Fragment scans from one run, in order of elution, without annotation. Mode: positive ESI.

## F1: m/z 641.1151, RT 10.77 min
1) [87.0489,18]
2) [99.0863,21]
3) [108.0907,19]
4) [115.0801,23]
5) [117.0959,71]
6) [157.1090,23]
7) [157.1261,27]
8) [175.1377,51]
9) [186.1289,20]
10) [233.1781,37]
11) [313.2013,28]
12) [331.2118,29]
13) [351.2280,18]
14) [371.2429,27]
15) [380.2490,43]
16) [389.2521,80]
17) [409.2701,55]
18) [409.7726,21]
19) [429.2863,15]
20) [438.2901,51]
21) [438.7915,24]
22) [439.2839,14]
23) [447.2940,100]
24) [448.2983,19]
25) [467.3119,43]
26) [467.8128,20]
27) [496.3324,28]
28) [503.3206,13]
29) [505.3344,97]
30) [506.3404,16]
31) [525.3543,21]
32) [525.8521,14]
33) [563.3771,72]
34) [564.3777,17]
35) [621.4197,77]
36) [622.4234,23]

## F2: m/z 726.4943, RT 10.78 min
1) [117.0960,7]
2) [133.0915,4]
3) [157.1273,4]
4) [175.1376,5]
5) [233.1786,4]
6) [331.2130,3]
7) [380.2499,6]
8) [389.2498,5]
9) [391.2334,3]
10) [409.2690,6]
11) [410.2568,5]
12) [438.2921,6]
13) [438.7875,4]
14) [439.2775,6]
15) [447.2953,8]
16) [449.2724,4]
17) [467.3126,5]
18) [468.3035,5]
19) [496.3269,4]
20) [497.3271,8]
21) [497.8266,4]
22) [505.3369,7]
23) [525.3466,4]
24) [526.3460,4]
25) [554.3730,4]
26) [555.3635,4]
27) [563.3776,4]
28) [565.3596,3]
29) [584.3863,3]
30) [621.4165,6]
31) [679.4589,7]
32) [681.4500,4]
33) [724.4977,3]
34) [724.9892,6]
35) [726.4936,100]

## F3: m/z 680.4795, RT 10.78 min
1) [117.0966,61]
2) [175.1373,48]
3) [233.1780,32]
4) [375.2389,30]
5) [380.2470,27]
6) [389.2545,41]
7) [402.2608,24]
8) [409.2704,33]
9) [431.2854,38]
10) [431.7843,29]
11) [433.2781,42]
12) [438.2930,32]
13) [447.2964,49]
14) [460.3017,26]
15) [460.8046,25]
16) [467.3134,36]
17) [467.8157,23]
18) [489.3234,25]
19) [491.3192,37]
20) [496.3332,31]
21) [505.3355,43]
22) [525.3530,21]
23) [549.3616,34]
24) [563.3808,46]
25) [607.3999,24]
26) [621.4208,46]
27) [665.4411,31]
28) [677.4603,100]
29) [677.7122,33]
30) [677.7944,59]
31) [677.9616,33]
32) [678.1291,44]
33) [678.4517,72]
34) [678.6997,74]
35) [678.9505,54]
36) [680.4694,26]

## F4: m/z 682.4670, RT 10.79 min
1) [115.0801,3]
2) [117.0956,6]
3) [157.1272,3]
4) [175.1384,4]
5) [186.1282,3]
6) [233.1788,3]
7) [371.2437,3]
8) [373.2430,4]
9) [375.2371,4]
10) [380.2498,5]
11) [389.2556,5]
12) [402.2629,5]
13) [409.2693,6]
14) [431.2823,4]
15) [431.7871,3]
16) [433.2802,6]
17) [438.2899,6]
18) [447.2949,7]
19) [460.3038,6]
20) [467.3107,5]
21) [489.3235,6]
22) [491.3199,4]
23) [496.3302,4]
24) [505.3344,7]
25) [518.3469,3]
26) [549.3645,4]
27) [563.3748,6]
28) [607.4016,4]
29) [621.4181,6]
30) [665.4429,4]
31) [666.4525,3]
32) [678.9495,3]
33) [679.4612,7]
34) [680.4631,3]
35) [680.9627,3]
36) [682.4666,100]

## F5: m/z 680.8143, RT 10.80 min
1) [99.0859,50]
2) [115.0800,41]
3) [117.0966,87]
4) [157.1267,38]
5) [175.1368,61]
6) [186.1292,41]
7) [375.2384,46]
8) [380.2503,42]
9) [389.2498,67]
10) [402.2596,41]
11) [409.2698,48]
12) [431.2807,50]
13) [433.2783,77]
14) [438.2923,59]
15) [447.2951,100]
16) [460.3057,67]
17) [467.3131,50]
18) [489.3260,57]
19) [491.3217,62]
20) [496.3311,42]
21) [505.3370,95]
22) [518.3431,41]
23) [549.3627,61]
24) [563.3791,77]
25) [607.4034,68]
26) [621.4220,83]
27) [665.4460,64]
28) [677.4550,63]
29) [677.7079,59]
30) [677.7948,73]
31) [678.1258,41]
32) [678.4509,64]
33) [678.7006,80]
34) [678.9503,70]

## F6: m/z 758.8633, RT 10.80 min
1) [87.0490,45]
2) [99.0860,51]
3) [115.0814,41]
4) [117.0962,100]
5) [133.0918,32]
6) [157.1267,42]
7) [175.1371,69]
8) [186.1284,35]
9) [233.1781,45]
10) [389.2508,35]
11) [409.2709,33]
12) [432.2747,38]
13) [433.2805,29]
14) [446.2865,34]
15) [447.2947,60]
16) [461.2936,32]
17) [489.3265,33]
18) [490.3117,38]
19) [505.3343,40]
20) [519.3328,30]
21) [548.3560,37]
22) [549.3603,34]
23) [563.3768,40]
24) [606.3964,33]
25) [621.4169,50]
26) [667.4197,36]
27) [679.4582,46]
28) [709.4713,29]
29) [723.4819,28]
30) [725.4633,28]
31) [737.5026,44]
32) [755.1694,72]
33) [755.5070,77]
34) [755.8425,67]
35) [756.1762,35]
36) [756.4996,35]

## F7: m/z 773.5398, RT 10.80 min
1) [99.0861,51]
2) [115.0805,47]
3) [117.0962,100]
4) [133.0909,27]
5) [157.1271,58]
6) [175.1379,76]
7) [233.1780,49]
8) [313.2024,28]
9) [380.2490,29]
10) [389.2510,62]
11) [396.2412,26]
12) [409.2677,31]
13) [425.2658,36]
14) [438.2890,33]
15) [447.2930,46]
16) [467.3089,28]
17) [483.3055,35]
18) [490.3152,31]
19) [496.3317,30]
20) [505.3336,44]
21) [512.3287,38]
22) [537.3268,28]
23) [541.3494,35]
24) [563.3726,29]
25) [570.3722,39]
26) [595.3668,28]
27) [621.4155,42]
28) [628.4091,26]
29) [653.4108,27]
30) [679.4567,38]
31) [711.4562,42]
32) [737.5089,38]
33) [769.4946,37]
34) [769.8512,64]
35) [770.1825,54]
36) [770.5140,50]

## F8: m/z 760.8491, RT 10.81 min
1) [99.0871,5]
2) [115.0812,3]
3) [117.0958,7]
4) [133.0902,3]
5) [157.1272,5]
6) [175.1378,7]
7) [233.1784,4]
8) [374.2277,3]
9) [380.2472,4]
10) [389.2522,4]
11) [403.2519,4]
12) [409.2702,4]
13) [432.2700,5]
14) [435.2578,3]
15) [438.2892,4]
16) [447.2931,6]
17) [461.2939,6]
18) [467.3067,4]
19) [468.3055,4]
20) [490.3134,5]
21) [491.3186,4]
22) [497.3238,3]
23) [505.3369,5]
24) [518.3459,3]
25) [519.3353,5]
26) [519.8365,4]
27) [548.3564,4]
28) [563.3771,4]
29) [577.3790,5]
30) [607.4059,4]
31) [621.4219,5]
32) [679.4620,5]
33) [725.4639,3]
34) [737.4969,5]
35) [738.5058,3]
36) [760.8504,100]

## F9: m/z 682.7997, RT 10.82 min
1) [99.0864,3]
2) [117.0956,8]
3) [175.1369,5]
4) [186.1288,3]
5) [373.2412,5]
6) [375.2365,5]
7) [380.2473,4]
8) [389.2523,6]
9) [402.2600,7]
10) [409.2681,8]
11) [431.2811,8]
12) [433.2777,7]
13) [438.2907,5]
14) [438.7911,3]
15) [447.2925,9]
16) [460.3018,8]
17) [460.8036,4]
18) [467.3123,7]
19) [467.8133,4]
20) [489.3218,7]
21) [489.8268,4]
22) [491.3210,5]
23) [496.3334,4]
24) [505.3350,8]
25) [518.3437,4]
26) [518.8462,4]
27) [547.3662,4]
28) [549.3607,5]
29) [563.3790,8]
30) [607.3996,6]
31) [621.4174,8]
32) [665.4427,6]
33) [679.4598,7]
34) [680.4651,3]
35) [682.8007,100]

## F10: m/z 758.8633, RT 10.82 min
1) [87.0493,34]
2) [99.0858,48]
3) [115.0804,54]
4) [117.0961,100]
5) [133.0898,39]
6) [157.1261,46]
7) [175.1370,92]
8) [186.1280,31]
9) [233.1780,54]
10) [389.2563,31]
11) [403.2509,36]
12) [409.2688,42]
13) [410.2621,30]
14) [432.2726,37]
15) [439.2839,32]
16) [447.2950,70]
17) [461.2917,45]
18) [467.3080,45]
19) [468.3069,33]
20) [490.3159,33]
21) [491.3187,32]
22) [505.3331,46]
23) [519.3342,34]
24) [548.3595,37]
25) [551.3406,29]
26) [563.3763,48]
27) [607.3978,36]
28) [621.4171,46]
29) [667.4291,29]
30) [679.4601,55]
31) [725.4642,51]
32) [737.5005,51]
33) [755.1718,57]
34) [755.5074,74]
35) [755.8445,47]
36) [756.4980,40]

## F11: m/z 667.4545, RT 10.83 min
1) [99.0857,4]
2) [115.0794,5]
3) [117.0958,7]
4) [157.1247,3]
5) [175.1364,5]
6) [186.1275,4]
7) [233.1778,4]
8) [313.2012,5]
9) [331.2132,3]
10) [351.2290,5]
11) [380.2481,7]
12) [389.2512,10]
13) [409.2699,10]
14) [409.7710,3]
15) [438.2888,11]
16) [438.7927,5]
17) [447.2943,14]
18) [467.3103,11]
19) [467.8104,5]
20) [496.3322,8]
21) [496.8330,4]
22) [505.3342,11]
23) [525.3508,5]
24) [525.8574,4]
25) [554.3733,5]
26) [561.3623,3]
27) [563.3741,7]
28) [621.4166,10]
29) [622.4244,3]
30) [648.1092,11]
31) [648.4425,11]
32) [648.7791,7]
33) [667.4551,100]

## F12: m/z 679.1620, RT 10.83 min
1) [99.0862,36]
2) [115.0803,31]
3) [117.0956,88]
4) [157.1270,44]
5) [175.1379,55]
6) [233.1792,35]
7) [371.2430,32]
8) [373.2408,34]
9) [375.2376,54]
10) [380.2461,50]
11) [389.2527,92]
12) [402.2611,71]
13) [409.2684,63]
14) [431.2812,73]
15) [433.2766,78]
16) [438.2913,71]
17) [438.7941,38]
18) [447.2932,100]
19) [460.3029,54]
20) [467.3119,53]
21) [467.8139,33]
22) [489.3235,72]
23) [491.3193,59]
24) [496.3304,49]
25) [505.3347,78]
26) [518.3426,38]
27) [525.3513,40]
28) [547.3636,37]
29) [549.3615,56]
30) [563.3774,69]
31) [607.4010,60]
32) [621.4177,74]
33) [665.4474,65]
34) [677.4155,46]
35) [677.4578,47]

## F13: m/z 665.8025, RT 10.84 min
1) [115.0804,18]
2) [117.0958,38]
3) [157.1092,17]
4) [157.1264,20]
5) [175.1373,31]
6) [186.1295,19]
7) [313.2011,17]
8) [331.2153,19]
9) [380.2487,31]
10) [389.2543,48]
11) [409.2690,49]
12) [409.7735,20]
13) [438.2896,39]
14) [438.7902,23]
15) [447.2935,54]
16) [448.2970,20]
17) [467.3116,36]
18) [467.8115,17]
19) [496.3318,31]
20) [496.8321,20]
21) [505.3366,51]
22) [525.3511,22]
23) [563.3743,51]
24) [621.4169,51]
25) [622.4189,18]
26) [648.1077,18]
27) [648.4425,16]
28) [662.7846,100]
29) [663.1199,96]
30) [663.4541,78]
31) [663.7865,26]

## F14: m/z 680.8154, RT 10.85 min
1) [117.0962,95]
2) [157.1266,47]
3) [175.1371,66]
4) [233.1774,35]
5) [373.2392,40]
6) [375.2364,50]
7) [380.2484,43]
8) [389.2542,67]
9) [402.2628,51]
10) [409.2691,60]
11) [431.2807,64]
12) [431.7856,34]
13) [433.2787,74]
14) [438.2899,61]
15) [438.7935,36]
16) [447.2946,100]
17) [460.3040,57]
18) [460.8056,36]
19) [467.3118,46]
20) [489.3238,65]
21) [489.8258,38]
22) [491.3200,71]
23) [496.3313,34]
24) [505.3362,97]
25) [518.3470,43]
26) [549.3608,52]
27) [563.3771,73]
28) [607.4025,56]
29) [621.4180,86]
30) [665.4446,72]
31) [666.4459,36]

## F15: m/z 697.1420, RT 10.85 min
1) [99.0859,3]
2) [117.0964,5]
3) [175.1379,4]
4) [186.1277,2]
5) [366.2320,2]
6) [380.2484,3]
7) [389.2534,4]
8) [395.2531,4]
9) [402.2627,2]
10) [409.2684,4]
11) [419.2633,4]
12) [424.2747,5]
13) [431.2814,3]
14) [433.2802,2]
15) [438.2897,3]
16) [447.2945,5]
17) [453.2964,5]
18) [453.7959,2]
19) [460.3016,3]
20) [467.3144,3]
21) [477.3042,3]
22) [482.3165,4]
23) [496.3316,3]
24) [505.3358,4]
25) [511.3390,3]
26) [535.3473,3]
27) [540.3580,4]
28) [563.3770,4]
29) [593.3890,3]
30) [621.4191,4]
31) [651.4266,4]
32) [665.4448,2]
33) [679.4628,4]
34) [693.4620,3]
35) [693.7133,2]
36) [697.1426,100]

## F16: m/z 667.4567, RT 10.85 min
1) [99.0866,3]
2) [117.0962,8]
3) [157.1087,3]
4) [175.1366,5]
5) [186.1289,4]
6) [233.1779,4]
7) [313.2014,5]
8) [331.2108,3]
9) [351.2298,4]
10) [371.2430,4]
11) [380.2499,6]
12) [389.2541,9]
13) [409.2687,9]
14) [409.7720,4]
15) [429.2862,3]
16) [438.2910,11]
17) [438.7943,5]
18) [447.2936,13]
19) [448.2971,3]
20) [467.3106,8]
21) [467.8125,4]
22) [496.3318,8]
23) [496.8330,3]
24) [505.3347,10]
25) [506.3384,3]
26) [525.3496,5]
27) [554.3719,3]
28) [563.3773,9]
29) [564.3816,3]
30) [583.3967,3]
31) [621.4203,10]
32) [622.4209,3]
33) [648.4460,3]
34) [667.4556,100]

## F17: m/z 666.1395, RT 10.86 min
1) [115.0806,23]
2) [117.0959,64]
3) [157.1266,30]
4) [175.1381,60]
5) [186.1284,31]
6) [233.1784,46]
7) [313.2027,29]
8) [331.2115,27]
9) [351.2274,34]
10) [371.2435,36]
11) [380.2488,49]
12) [389.2523,82]
13) [409.2694,55]
14) [409.7712,35]
15) [438.2903,82]
16) [438.7921,37]
17) [447.2940,97]
18) [448.2964,28]
19) [467.3104,59]
20) [467.8135,38]
21) [496.3314,49]
22) [496.8314,25]
23) [505.3368,100]
24) [525.3531,43]
25) [525.8541,25]
26) [563.3776,84]
27) [564.3815,26]
28) [621.4207,79]
29) [622.4233,36]
30) [662.7850,55]
31) [663.1203,81]
32) [663.4545,50]

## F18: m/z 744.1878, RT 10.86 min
1) [87.0503,34]
2) [99.0862,42]
3) [115.0808,41]
4) [117.0956,93]
5) [157.1263,41]
6) [175.1373,100]
7) [186.1289,33]
8) [233.1809,43]
9) [333.1911,31]
10) [380.2470,35]
11) [389.2538,57]
12) [391.2301,33]
13) [409.2703,45]
14) [410.2569,36]
15) [438.2895,38]
16) [439.2821,48]
17) [447.2932,65]
18) [467.3105,36]
19) [468.3013,49]
20) [496.3332,36]
21) [497.3199,47]
22) [505.3349,52]
23) [507.3117,31]
24) [526.3440,45]
25) [555.3613,43]
26) [563.3768,37]
27) [621.4146,53]
28) [623.4005,30]
29) [679.4581,46]
30) [681.4385,42]
31) [737.5027,60]
32) [739.4773,50]
33) [740.4950,62]
34) [740.8295,54]
35) [741.1641,57]
36) [741.4985,30]

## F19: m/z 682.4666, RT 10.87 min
1) [99.0866,2]
2) [117.0962,5]
3) [175.1371,3]
4) [313.2035,2]
5) [373.2408,3]
6) [375.2377,4]
7) [380.2474,3]
8) [389.2531,5]
9) [402.2617,4]
10) [409.2708,4]
11) [431.2811,5]
12) [431.7854,2]
13) [433.2787,5]
14) [438.2905,4]
15) [447.2946,6]
16) [460.3029,5]
17) [460.8059,2]
18) [467.3113,5]
19) [489.3244,4]
20) [489.8271,2]
21) [491.3206,4]
22) [496.3327,3]
23) [505.3357,5]
24) [518.3459,3]
25) [525.3521,2]
26) [547.3627,2]
27) [549.3625,4]
28) [563.3770,4]
29) [607.4015,3]
30) [621.4184,5]
31) [665.4451,4]
32) [679.4623,6]
33) [680.4648,2]
34) [682.4669,100]

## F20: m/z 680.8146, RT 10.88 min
1) [117.0964,81]
2) [157.1268,40]
3) [175.1373,62]
4) [233.1769,45]
5) [331.2112,34]
6) [351.2275,33]
7) [373.2412,42]
8) [375.2380,55]
9) [380.2501,39]
10) [389.2527,69]
11) [402.2613,56]
12) [409.2693,59]
13) [431.2812,63]
14) [431.7840,35]
15) [433.2788,77]
16) [438.2894,62]
17) [447.2948,100]
18) [460.3043,55]
19) [460.8045,38]
20) [467.3109,65]
21) [489.3217,64]
22) [489.8270,36]
23) [491.3199,71]
24) [496.3323,41]
25) [505.3356,70]
26) [518.3443,35]
27) [525.3519,35]
28) [549.3607,64]
29) [563.3756,79]
30) [607.4030,65]
31) [621.4185,73]
32) [665.4446,68]

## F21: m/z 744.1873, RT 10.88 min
1) [99.0864,51]
2) [115.0799,52]
3) [117.0964,100]
4) [157.1262,47]
5) [175.1370,72]
6) [233.1799,45]
7) [380.2483,40]
8) [389.2518,58]
9) [391.2324,35]
10) [409.2684,47]
11) [410.2601,42]
12) [438.2879,38]
13) [439.2831,50]
14) [447.2963,74]
15) [449.2752,33]
16) [467.3116,30]
17) [468.3004,47]
18) [475.3090,32]
19) [496.3311,39]
20) [497.3222,47]
21) [504.3275,30]
22) [505.3346,46]
23) [526.3434,32]
24) [555.3636,35]
25) [563.3762,39]
26) [565.3569,31]
27) [584.3864,30]
28) [621.4198,45]
29) [623.3976,29]
30) [679.4569,47]
31) [681.4429,41]
32) [737.5007,64]
33) [739.4818,53]
34) [740.4913,69]
35) [740.8304,57]
36) [741.1653,35]

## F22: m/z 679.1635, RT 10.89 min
1) [99.0856,41]
2) [117.0959,78]
3) [157.1276,35]
4) [175.1368,78]
5) [186.1284,36]
6) [233.1777,40]
7) [351.2273,37]
8) [373.2411,50]
9) [375.2349,61]
10) [380.2492,45]
11) [389.2523,79]
12) [402.2625,59]
13) [409.2680,73]
14) [431.2838,83]
15) [431.7820,32]
16) [433.2789,84]
17) [438.2894,66]
18) [447.2941,100]
19) [460.3036,73]
20) [460.8028,34]
21) [467.3112,66]
22) [489.3220,70]
23) [489.8275,35]
24) [491.3195,58]
25) [496.3321,46]
26) [505.3361,84]
27) [518.3447,43]
28) [525.3513,38]
29) [547.3659,43]
30) [549.3620,60]
31) [563.3775,74]
32) [607.4030,62]
33) [621.4183,71]
34) [665.4447,73]

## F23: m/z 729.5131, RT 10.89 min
1) [99.0860,49]
2) [115.0802,53]
3) [117.0964,78]
4) [157.1270,55]
5) [175.1377,62]
6) [186.1283,39]
7) [233.1780,66]
8) [380.2502,35]
9) [388.2466,42]
10) [389.2548,59]
11) [405.2474,45]
12) [409.2683,63]
13) [417.2657,41]
14) [438.2897,51]
15) [446.2880,48]
16) [447.2936,74]
17) [463.2884,62]
18) [467.3080,45]
19) [475.3093,57]
20) [496.3339,40]
21) [504.3294,56]
22) [505.3340,64]
23) [521.3311,35]
24) [533.3539,36]
25) [563.3760,45]
26) [579.3707,40]
27) [621.4195,62]
28) [637.4101,42]
29) [679.4605,40]
30) [682.1340,42]
31) [682.4667,38]
32) [695.4571,39]
33) [726.1570,64]
34) [726.4940,100]
35) [726.8259,60]
36) [727.4781,43]

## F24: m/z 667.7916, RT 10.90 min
1) [117.0962,5]
2) [157.1086,2]
3) [157.1258,2]
4) [175.1367,5]
5) [186.1279,3]
6) [215.1508,2]
7) [233.1779,2]
8) [313.2009,3]
9) [331.2110,3]
10) [351.2286,3]
11) [371.2435,3]
12) [380.2483,6]
13) [380.7510,2]
14) [389.2525,7]
15) [409.2690,8]
16) [409.7707,3]
17) [438.2896,8]
18) [438.7927,4]
19) [447.2949,10]
20) [448.2986,3]
21) [467.3117,7]
22) [467.8123,4]
23) [496.3310,6]
24) [496.8328,3]
25) [503.3174,2]
26) [505.3346,8]
27) [506.3388,2]
28) [525.3513,4]
29) [525.8550,2]
30) [554.3716,3]
31) [563.3779,7]
32) [564.3815,2]
33) [621.4182,8]
34) [622.4231,3]
35) [667.7913,100]

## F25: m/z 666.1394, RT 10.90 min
1) [117.0963,47]
2) [157.1091,21]
3) [157.1257,23]
4) [175.1367,41]
5) [186.1296,23]
6) [233.1786,27]
7) [313.2005,27]
8) [331.2129,25]
9) [351.2250,24]
10) [371.2437,21]
11) [380.2497,43]
12) [389.2532,72]
13) [390.2565,16]
14) [409.2696,63]
15) [409.7709,30]
16) [429.2839,18]
17) [438.2892,68]
18) [438.7929,30]
19) [447.2944,100]
20) [448.2973,26]
21) [467.3111,57]
22) [467.8125,29]
23) [496.3298,44]
24) [496.8333,30]
25) [505.3366,79]
26) [506.3391,23]
27) [525.3536,37]
28) [525.8547,17]
29) [554.3733,26]
30) [563.3766,75]
31) [564.3825,24]
32) [583.3936,16]
33) [621.4187,72]
34) [622.4230,28]
35) [663.1189,19]

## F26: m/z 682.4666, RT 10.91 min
1) [99.0860,2]
2) [117.0959,4]
3) [175.1367,3]
4) [371.2437,2]
5) [373.2401,3]
6) [375.2381,3]
7) [380.2483,3]
8) [389.2538,4]
9) [402.2619,4]
10) [402.7628,2]
11) [409.2691,4]
12) [431.2816,5]
13) [431.7845,2]
14) [433.2787,4]
15) [438.2911,4]
16) [447.2941,5]
17) [460.3027,4]
18) [460.8059,2]
19) [467.3118,4]
20) [467.8124,2]
21) [489.3217,4]
22) [491.3223,4]
23) [496.3308,3]
24) [505.3345,5]
25) [518.3463,3]
26) [547.3650,2]
27) [549.3610,3]
28) [563.3740,3]
29) [607.4015,3]
30) [621.4182,5]
31) [665.4471,4]
32) [679.4585,5]
33) [680.4631,2]
34) [682.4665,100]

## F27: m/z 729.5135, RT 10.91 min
1) [99.0858,39]
2) [115.0809,40]
3) [117.0962,100]
4) [157.1263,51]
5) [175.1372,94]
6) [233.1786,52]
7) [347.2064,41]
8) [380.2482,42]
9) [388.2459,48]
10) [389.2542,48]
11) [405.2485,48]
12) [409.2679,48]
13) [417.2664,55]
14) [417.7683,34]
15) [438.2925,42]
16) [446.2870,58]
17) [447.2949,59]
18) [453.2953,34]
19) [463.2883,51]
20) [467.3138,39]
21) [475.3069,50]
22) [491.3190,36]
23) [504.3308,54]
24) [505.3353,69]
25) [521.3299,37]
26) [533.3502,46]
27) [563.3769,64]
28) [579.3712,45]
29) [621.4191,60]
30) [637.4153,37]
31) [679.4610,78]
32) [682.1321,41]
33) [695.4585,55]
34) [723.4857,37]
35) [726.1572,61]
36) [726.4911,65]

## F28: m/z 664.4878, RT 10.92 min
1) [117.0961,53]
2) [157.1081,20]
3) [157.1252,18]
4) [175.1370,37]
5) [186.1281,24]
6) [233.1778,22]
7) [313.2013,29]
8) [331.2120,27]
9) [342.2233,17]
10) [351.2271,23]
11) [371.2417,27]
12) [380.2495,53]
13) [380.7508,19]
14) [389.2526,70]
15) [390.2545,17]
16) [409.2689,73]
17) [409.7711,28]
18) [429.2854,18]
19) [438.2901,74]
20) [438.7931,32]
21) [447.2944,100]
22) [448.2983,23]
23) [467.3103,73]
24) [467.8127,30]
25) [496.3314,53]
26) [496.8322,24]
27) [505.3348,78]
28) [506.3365,20]
29) [525.3516,37]
30) [525.8558,24]
31) [554.3729,29]
32) [563.3766,74]
33) [564.3816,21]
34) [583.3962,19]
35) [621.4182,79]
36) [622.4233,25]

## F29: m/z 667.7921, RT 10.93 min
1) [117.0967,5]
2) [157.1084,2]
3) [175.1375,4]
4) [186.1281,2]
5) [233.1792,2]
6) [313.2014,3]
7) [331.2123,3]
8) [351.2286,3]
9) [371.2435,3]
10) [380.2488,5]
11) [380.7509,2]
12) [389.2534,7]
13) [409.2706,7]
14) [409.7727,3]
15) [429.2847,2]
16) [438.2911,7]
17) [438.7929,4]
18) [447.2951,9]
19) [448.2997,2]
20) [467.3122,7]
21) [467.8135,3]
22) [496.3323,6]
23) [496.8326,3]
24) [505.3368,7]
25) [506.3393,2]
26) [525.3524,3]
27) [525.8552,2]
28) [554.3749,3]
29) [563.3784,8]
30) [564.3813,2]
31) [583.3929,2]
32) [621.4194,8]
33) [622.4233,3]
34) [667.7925,100]

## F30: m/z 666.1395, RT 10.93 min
1) [99.0858,20]
2) [117.0961,55]
3) [157.1081,20]
4) [157.1271,27]
5) [175.1376,47]
6) [186.1292,32]
7) [233.1802,26]
8) [313.2020,32]
9) [331.2124,27]
10) [351.2273,25]
11) [371.2444,28]
12) [380.2490,48]
13) [380.7498,21]
14) [389.2538,78]
15) [390.2562,19]
16) [409.2707,63]
17) [409.7733,28]
18) [429.2847,17]
19) [438.2905,72]
20) [438.7927,27]
21) [447.2943,100]
22) [448.2972,27]
23) [467.3115,56]
24) [467.8134,28]
25) [496.3322,51]
26) [496.8341,26]
27) [505.3365,89]
28) [506.3403,22]
29) [525.3541,35]
30) [525.8572,19]
31) [554.3745,23]
32) [563.3775,83]
33) [564.3802,26]
34) [621.4199,88]
35) [622.4251,27]

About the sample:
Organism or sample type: Mus musculus
MS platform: impact
Study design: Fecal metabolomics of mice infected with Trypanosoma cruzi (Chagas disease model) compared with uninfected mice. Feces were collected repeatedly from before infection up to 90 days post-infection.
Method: LC-MS C18 positive ESI, maXis Impact
Treatment: Trypanosoma cruzi infection (CL+Luc)
Time: day 10 post-infection
Latitude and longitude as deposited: 32.84 N, 117.26 W
Infection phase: post
Material: feces
Health: Chagas disease (infected)
Extract: 50% methanol
